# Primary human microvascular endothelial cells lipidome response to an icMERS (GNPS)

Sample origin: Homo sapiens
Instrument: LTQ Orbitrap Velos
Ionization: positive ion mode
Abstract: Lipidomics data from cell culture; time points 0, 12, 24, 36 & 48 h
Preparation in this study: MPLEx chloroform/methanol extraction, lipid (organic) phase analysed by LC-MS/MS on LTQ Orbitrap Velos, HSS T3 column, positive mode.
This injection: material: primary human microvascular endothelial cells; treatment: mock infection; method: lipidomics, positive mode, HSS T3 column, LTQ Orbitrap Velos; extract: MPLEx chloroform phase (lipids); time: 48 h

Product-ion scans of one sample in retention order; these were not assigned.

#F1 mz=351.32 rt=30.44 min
334.3073;59 333.3356;999 315.3559;197 295.2662;83 293.3376;200 267.3039;80 249.3060;55 225.2041;72
207.2079;115 183.1955;90 179.1135;71 155.0952;69 151.1713;141 137.1148;101 123.1400;141 111.1381;71
109.1452;106 95.1327;71

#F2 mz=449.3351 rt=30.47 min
432.4082;64 431.4442;999 430.7560;55 413.3505;127 403.3753;55 393.3802;104 391.4507;137 389.3643;113
375.3264;41 165.0749;43

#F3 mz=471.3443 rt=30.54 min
453.2521;104 345.1717;999 251.1421;181 233.1602;59

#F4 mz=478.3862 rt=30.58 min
462.6712;75 461.4231;999 460.4784;991 459.4397;154 446.5109;45 443.3991;110 442.4043;68 433.4364;50
432.4803;81 423.2648;130 422.3651;90 420.4465;54 419.2875;43 418.4603;55 415.4382;45 405.3071;63
391.1293;119 335.3370;57

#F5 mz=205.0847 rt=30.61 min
187.1008;109 149.0266;999 135.0521;138

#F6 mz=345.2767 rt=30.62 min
345.2774;999 289.0977;36 243.1736;21 219.1372;37 201.1266;362 177.0902;16 173.0954;45 149.0591;21

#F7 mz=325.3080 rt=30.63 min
307.2979;736 293.2940;336 289.2883;313 269.1891;365 267.2685;231 163.1476;344 151.1476;321 149.1322;336
137.1322;486 135.1165;323 135.0799;679 125.1318;372 123.1164;941 121.1011;394 111.1163;905 109.1005;936
97.1005;999 95.0849;848

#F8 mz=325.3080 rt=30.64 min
307.3011;999 289.2935;157 269.2094;163 267.3322;57 255.2403;150 241.2466;167 227.2629;122 213.1913;163
199.1730;90 185.2329;92 181.2226;40 171.2120;69 157.0919;53 123.1036;43

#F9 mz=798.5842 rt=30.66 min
781.5957;348 780.5916;999 763.7564;185 762.5532;206 740.7213;180 739.5198;140 724.6306;117 686.6962;233
657.7522;113 626.6455;122 613.6805;122 515.3107;346 489.0198;125 460.2948;860 459.2964;768 457.3869;174
407.3988;128 340.3463;124

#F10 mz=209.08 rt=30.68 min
191.0467;999 167.0323;521 149.0428;999

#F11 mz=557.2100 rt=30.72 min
539.9689;999 538.4140;88 501.3394;118 500.3571;44 339.9388;111 183.1165;99

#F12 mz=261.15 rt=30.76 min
244.1628;131 243.1914;985 233.2613;255 219.2644;201 217.2051;42 215.1022;108 191.2343;188 187.0285;67
185.1407;60 177.1779;471 163.2124;113 149.1758;137 147.1637;50 137.0382;56 135.1277;999 121.1083;53
109.1259;100

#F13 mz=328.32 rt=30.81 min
311.2404;212 310.3220;999 298.3053;899 296.3374;44 253.1224;57 212.2563;52 71.9789;51

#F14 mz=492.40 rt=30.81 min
434.4067;633 432.3839;488 432.0089;419 418.3702;427 409.3185;373 380.3189;401 379.3181;999 323.0345;468
278.0486;433 199.1317;718 175.1137;422 153.0899;395 151.1482;517 113.0589;692 112.8441;379 110.1057;454
109.1010;833 101.0583;456

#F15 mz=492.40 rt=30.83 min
483.9112;45 475.3790;579 474.4875;999 457.3476;50 447.3365;103 446.3434;60 436.3653;214 434.4360;185
433.4648;41 432.4483;240 380.2898;106 376.4260;43 366.1611;43 151.1713;53

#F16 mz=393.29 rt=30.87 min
376.2747;675 375.3360;999 357.3748;111 351.4049;72 337.2569;126 335.3439;400 281.1839;394 280.1723;237
279.2003;73 169.0836;61 165.1510;64 151.0654;251 150.0262;237 149.0105;270 137.1028;68 123.1539;130
113.1308;103 109.0878;114

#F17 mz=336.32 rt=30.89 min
319.3261;999 318.3463;191 301.3024;358 252.2125;42 212.2575;47 198.2424;48 184.1925;43

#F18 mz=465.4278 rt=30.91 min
447.4179;443 191.1792;164 177.1632;172 165.1630;138 163.1475;263 151.1475;478 149.1318;211 139.1112;243
137.1320;404 137.0955;317 135.1163;172 123.1163;775 121.1006;261 111.1162;324 111.0798;266 109.1006;999
97.1005;347 95.0848;480

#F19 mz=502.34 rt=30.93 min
457.2842;999 401.2219;992 265.1786;48 251.1633;70 233.1528;53 221.1504;44

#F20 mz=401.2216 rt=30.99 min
401.2223;999 383.3300;48 365.3193;22 345.1601;247 289.0974;12 175.1109;11

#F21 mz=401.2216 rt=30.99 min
383.4052;479 382.7720;73 365.3715;277 355.4024;47 346.2534;95 345.1665;999 175.1101;52

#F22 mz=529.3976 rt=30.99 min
473.2796;964 417.2172;999 361.1548;87 267.1136;193 211.0513;100

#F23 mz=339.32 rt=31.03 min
322.3849;51 321.3492;999 283.1931;194 265.2578;91 241.2416;52 227.2060;54 211.2294;60 177.1559;57
153.1857;41 125.1544;43 123.1337;71

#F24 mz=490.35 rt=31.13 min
472.4079;42 434.2514;644 433.2472;131 378.1892;999 377.1863;342 322.1271;57 321.1254;50 287.1626;57
253.1684;69 252.1666;124 251.1634;84 235.1582;45 234.1564;113 233.1535;53

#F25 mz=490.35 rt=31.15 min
473.3876;999 472.6612;206 455.3196;41 434.2918;773 433.4126;151 378.2172;57

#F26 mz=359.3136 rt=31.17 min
342.2436;78 341.3517;999 303.2348;97 301.3169;47 275.3321;61 261.2984;50 247.1714;45 233.2923;91
215.1596;159 205.2079;57 201.2022;78 191.1509;177 149.1460;124 135.1298;53

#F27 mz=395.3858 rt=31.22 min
339.2460;84 233.2256;108 193.1945;130 191.1787;264 179.1789;114 177.1633;112 165.1632;268 151.1476;709
149.1320;245 137.1321;520 135.1163;92 127.1113;193 125.1320;265 123.1164;739 111.1163;659 109.1007;999
97.1006;543 95.0849;406

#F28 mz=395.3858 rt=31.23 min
377.3417;999 359.3622;672 339.2469;344 235.2352;251 233.2511;390 207.1878;179 193.1820;528 191.1869;295
179.1627;340 165.1691;608 151.1699;956 137.0926;480 125.0755;362 123.1171;618 111.1100;325 109.1159;707
97.1295;313 95.0881;385

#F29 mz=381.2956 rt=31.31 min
364.3150;44 363.3090;999 345.3687;166 335.3519;95 325.3140;236 321.3596;43 205.2576;50 165.1135;53
151.1906;72 125.0872;51 123.0919;184 111.1210;52 95.1084;53

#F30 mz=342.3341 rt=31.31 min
324.3251;664 314.3406;999 312.3252;164 296.3306;66 286.2811;243 285.2783;75 282.3150;99 272.2939;53
272.2580;61 270.3148;61 268.2712;68 123.1165;73 111.1163;70 110.1041;53 109.1006;157 97.1006;122
96.0884;91 95.0849;212

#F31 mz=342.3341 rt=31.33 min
325.3644;112 324.3707;999 314.3539;536 312.3893;73 286.3293;199 268.3247;117 229.2432;42

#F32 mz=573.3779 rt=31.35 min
556.5324;54 555.3516;999 537.6744;47 531.3684;43 517.2730;126 515.4254;126 513.2451;44 499.3958;44
461.3569;167 287.2947;182 286.2643;141

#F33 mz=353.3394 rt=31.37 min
353.3369;856 297.1451;116 191.1785;156 165.1632;125 163.1476;158 151.1475;331 149.1320;489 137.1320;378
135.1164;258 125.1318;158 125.0958;212 123.1163;581 121.1004;266 111.1163;429 109.1006;999 107.0850;192
97.1005;518 95.0849;568

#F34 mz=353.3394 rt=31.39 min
336.3469;340 335.2882;999 317.3338;478 297.1432;145 295.3020;57 269.2908;66 233.2054;117 227.2452;47
209.1535;60 191.1164;202 165.1215;90 163.2015;47 149.1470;190 139.1794;44 137.1051;92 123.1221;165
109.1020;144 97.1171;93

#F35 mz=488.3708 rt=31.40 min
453.3345;76 345.2044;127 251.1634;877 233.1528;999 215.1424;142 209.1528;189 205.1581;507 195.1373;120
191.1424;151 187.1474;97 181.0854;82 177.0903;123 165.1631;65 163.1476;111 163.0748;69 149.1320;91
149.0956;164 135.0799;138

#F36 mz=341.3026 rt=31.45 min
323.2898;245 313.3483;78 296.2871;70 285.3120;999 267.3110;560 249.2563;125 228.2414;74 170.1867;48
165.1853;49 151.1632;91 137.1100;135 125.0984;77 123.1152;226 111.1006;191 109.1151;247 95.1196;374
83.0970;144 81.0939;229

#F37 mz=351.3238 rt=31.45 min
351.3194;999 333.3135;389 249.2205;188 207.1737;169 183.1374;610 179.1788;177 165.1632;246 155.1061;266
151.1475;347 141.0905;215 137.1320;676 137.0957;180 123.1163;680 113.0591;408 111.1163;266 109.1007;602
97.1006;287 95.0849;439

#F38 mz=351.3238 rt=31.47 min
333.3048;999 315.2950;168 305.3195;111 295.2346;91 267.1810;127 253.2021;75 249.2403;60 239.2210;74
225.2106;61 221.1873;70 207.1820;129 197.1386;61 183.1187;70 179.1406;61 165.1579;83 151.1606;76
137.0997;74 123.0898;94

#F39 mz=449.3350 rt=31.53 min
432.3395;60 431.4182;999 421.3770;50 413.4244;135 403.2870;43 393.2907;102 391.3289;175 389.3321;103
375.3648;47 123.0612;87

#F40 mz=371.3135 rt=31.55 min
353.3238;113 352.3279;44 259.1441;999 241.1020;313 147.0436;270 128.9950;313 111.0177;61

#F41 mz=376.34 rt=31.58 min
359.3732;783 358.3592;507 341.2454;112 331.2390;46 321.8136;89 321.1514;999 302.2246;81 294.2260;46
293.2639;145 265.1848;81 264.1775;42 157.0923;44

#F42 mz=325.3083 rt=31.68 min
307.2972;999 293.2956;150 289.2878;178 283.3161;110 181.1620;111 163.1476;200 151.1477;116 149.1321;247
139.1109;148 137.1316;178 135.1164;207 135.0796;269 123.1163;356 121.1004;173 111.1161;384 109.1004;380
97.1004;474 95.0848;394

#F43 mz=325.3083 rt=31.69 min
308.3006;77 307.2840;999 293.2540;108 289.2777;224 275.2469;42 269.2045;158 267.2938;55 255.2215;100
241.1484;103 227.1893;110 213.1892;102 199.1465;58 191.2040;44 185.1743;53 181.2122;48 171.1591;44
137.1534;53 111.0991;40

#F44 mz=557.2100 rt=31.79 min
539.9788;999 538.4938;81 501.3946;157 500.4281;53 499.7568;40 339.8975;70 183.1708;91

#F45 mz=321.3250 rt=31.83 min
304.3444;49 303.3134;999 265.0861;281 247.3015;43 225.2269;152 211.1654;44 209.1147;59 205.1703;59
179.1861;45 167.1822;46 125.1247;61 123.1441;107 97.1107;61 81.0736;52

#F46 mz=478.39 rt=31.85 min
462.4785;73 461.4084;999 460.4735;705 459.6762;82 443.2786;51 442.4295;53 423.2654;73 422.3951;55
421.3853;44 420.5022;50 419.4456;44 418.4796;49 415.2986;61 401.4273;56 391.3071;47 283.3387;121

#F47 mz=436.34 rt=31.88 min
418.4030;176 391.2343;999 378.4617;41

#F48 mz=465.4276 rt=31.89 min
447.4184;999 429.4075;161 191.1789;113 177.1632;95 165.1633;93 163.1476;146 151.1476;339 149.1320;109
139.1113;95 137.1321;207 125.1320;99 123.1164;357 121.1008;87 111.1163;188 111.0799;109 109.1007;470
97.1006;164 95.0850;209

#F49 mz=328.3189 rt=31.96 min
311.3472;182 298.3021;999 280.2693;53 253.0570;62

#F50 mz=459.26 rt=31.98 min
459.2605;52 403.2018;999 366.4081;126 347.1392;709 339.3237;43 291.0769;173 212.2365;65 197.0355;42

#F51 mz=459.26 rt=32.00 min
441.3051;81 403.1707;999

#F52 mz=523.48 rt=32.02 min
506.3891;503 505.4672;999 487.4912;199 478.5063;42 477.4385;117 467.4236;68 465.4318;169 463.4514;72
449.3484;53 435.4821;59

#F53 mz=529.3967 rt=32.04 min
473.2791;937 417.2169;999 361.1542;95 267.1131;155 211.0507;89

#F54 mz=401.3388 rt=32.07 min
384.3407;52 383.3405;999 365.3570;636 355.3452;67 345.2159;41 275.2615;43 271.2109;63 257.3085;40
253.1898;52 175.1010;68

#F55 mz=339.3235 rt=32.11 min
321.3820;999 303.3370;356 283.2841;161 225.2147;48 135.1491;55 121.1355;44 111.1245;58 109.0882;91
97.1236;56 95.1104;108 81.0900;69

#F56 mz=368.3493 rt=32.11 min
368.3536;999 350.3400;313 340.3559;113 326.3409;44 323.3312;90 322.3451;101 311.2931;137 310.3091;78
309.3139;207 298.3091;276 282.3142;100 123.1164;37 112.0752;37 111.1164;31 109.1006;64 102.0907;98
97.1005;55 95.0848;76

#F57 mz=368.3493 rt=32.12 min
351.3078;50 350.3825;999 340.3241;336 337.3315;134 310.3113;89 309.3146;67 298.2816;154

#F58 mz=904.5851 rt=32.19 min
896.5837;152 892.7604;124 887.7825;999 886.8380;623 875.5279;320 874.6558;664 873.5139;141 868.7583;122
844.6990;115 819.7011;273 817.6955;140 645.4520;119 287.1033;146 283.2466;492 256.3021;168 255.2815;649
228.2569;138 227.2487;357

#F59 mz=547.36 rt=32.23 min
530.4906;999 529.5073;446 528.5567;66 491.4330;116 490.7476;45 489.4975;79 487.4694;44 475.4046;53

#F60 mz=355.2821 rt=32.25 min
338.3689;162 337.3257;999 336.6858;108 327.3911;485 319.3886;66 310.3321;265 309.2128;229 299.1783;961
295.2434;129 281.2874;160 271.3110;140 267.1816;124 243.1884;597 233.1068;335 187.1642;74 149.1960;111
131.0150;281 113.1516;193

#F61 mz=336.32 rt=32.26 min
319.3223;999 318.3541;93 301.3314;344 240.2519;41 226.2017;45 198.1747;56

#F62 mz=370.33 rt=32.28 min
353.3657;73 352.3263;999 340.4007;170 334.3217;190 328.3632;93 324.3183;57 323.3311;49 310.3289;56

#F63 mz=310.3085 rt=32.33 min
293.3074;999 275.2973;556 254.2737;122 240.2501;155 212.2297;125 198.1816;77 184.2057;74

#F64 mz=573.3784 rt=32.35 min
556.4098;90 555.4300;999 554.5345;98 537.1348;41 517.3063;102 515.3773;142 461.2652;56 287.3114;79
270.3332;46

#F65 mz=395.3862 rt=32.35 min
395.3815;318 377.3765;134 233.2256;150 193.1944;149 191.1787;286 179.1787;127 177.1630;114 165.1631;332
151.1475;999 149.1318;265 137.1319;535 127.1113;237 125.1319;232 123.1163;807 111.1163;620 109.1006;878
97.1005;583 95.0849;396

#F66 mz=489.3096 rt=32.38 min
434.2515;325 433.2490;57 378.1893;999 377.1862;382 322.1269;150 321.1238;104

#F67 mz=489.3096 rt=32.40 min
473.3524;324 434.2706;999 433.2300;202 378.2193;66

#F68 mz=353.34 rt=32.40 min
353.3382;999 335.3301;87 317.3199;66 191.1788;97 163.1478;42 151.1476;122 149.1319;195 137.1321;85
135.1165;50 125.1321;64 125.0957;102 123.1164;154 121.1005;54 111.1163;133 109.1006;263 107.0850;47
97.1006;133 95.0849;108

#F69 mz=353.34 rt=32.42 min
353.3432;460 336.3254;241 335.3229;999 317.3131;528 297.1947;83 277.2984;70 207.2163;60 191.1761;251
177.1686;69 165.1722;80 139.1236;61 137.0995;85 125.0949;128 123.1198;138 111.1387;118 109.1115;154
97.1289;98 95.0934;88

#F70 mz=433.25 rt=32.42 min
433.2476;136 377.1860;999 321.1233;269 123.1163;45 109.1005;49

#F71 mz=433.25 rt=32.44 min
415.4189;192 377.2169;999 375.3851;41

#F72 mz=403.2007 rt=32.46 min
385.2874;132 347.1180;999

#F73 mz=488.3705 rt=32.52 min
453.3354;93 345.2049;284 251.1634;999 233.1527;999 215.1424;142 209.1529;409 205.1581;561 195.1372;238
191.1423;199 187.1473;99 181.0852;92 177.0902;87 165.1634;139 163.1476;150 149.1316;95 135.1163;90
135.0799;206 109.1005;96

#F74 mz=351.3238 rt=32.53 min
351.3211;766 333.3141;515 249.2206;228 207.1737;196 183.1373;745 179.1787;290 179.1423;221 165.1630;273
165.1268;244 151.1475;415 141.0905;286 137.1320;999 123.1164;859 113.0591;308 111.1162;282 109.1006;839
97.1005;366 95.0849;587
